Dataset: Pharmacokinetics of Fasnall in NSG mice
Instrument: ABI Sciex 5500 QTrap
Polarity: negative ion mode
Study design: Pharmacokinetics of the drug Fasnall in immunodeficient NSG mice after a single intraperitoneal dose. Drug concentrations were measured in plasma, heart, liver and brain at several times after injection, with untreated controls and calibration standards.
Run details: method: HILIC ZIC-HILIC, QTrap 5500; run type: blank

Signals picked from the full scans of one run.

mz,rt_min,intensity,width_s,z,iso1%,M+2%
227.202,0.23,1.6e3,9,-,-,-
269.249,0.94,1.1e3,17,-,-,-
255.230,1.38,1.8e4,23,-,-,-
253.217,1.38,4.4e3,13,-,-,-
227.202,1.41,3.4e3,17,-,-,-
143.108,1.46,6.6e4,13,-,-,-
269.249,1.51,1.6e3,15,-,-,-
227.202,2.64,3.0e3,9,-,-,-
44.998,2.80,1.8e6,123,-,-,-
73.030,2.80,1.0e5,19,-,-,-
88.052,2.83,2.4e4,35,-,-,-
71.014,2.83,1.0e3,18,-,-,-
87.009,2.87,8.4e4,8,-,-,-
59.014,3.10,6.1e5,75,-,-,-
78.960,5.26,2.4e2,10,-,-,-
120.012,5.45,1.4e4,6,-,-,-
120.012,5.66,3.0e4,6,-,-,-
120.012,5.94,3.3e4,6,-,-,-
102.056,6.13,3.5e3,45,-,-,-
88.040,6.16,1.4e3,8,-,-,-
128.035,6.33,7.4e2,10,-,-,-
99.009,6.74,4.2e3,109,-,-,-
120.012,6.77,4.4e4,7,-,-,-
71.014,6.83,7.0e3,7,-,-,-
71.014,6.89,6.3e3,7,-,-,-
74.007,6.97,1.2e2,14,-,-,-
120.012,7.15,7.9e3,7,-,-,-
71.014,7.73,8.3e3,9,-,-,-
73.033,7.86,8.5e3,183,-,-,-
71.014,7.89,7.2e3,8,-,-,-
71.014,8.04,7.9e3,12,-,-,-
71.014,8.27,5.2e3,12,-,-,-
71.014,8.41,9.6e3,10,-,-,-
87.009,8.57,2.2e3,51,-,-,-
111.009,8.91,2.0e4,163,-,-,-
173.009,10.11,4.4e3,153,-,-,-
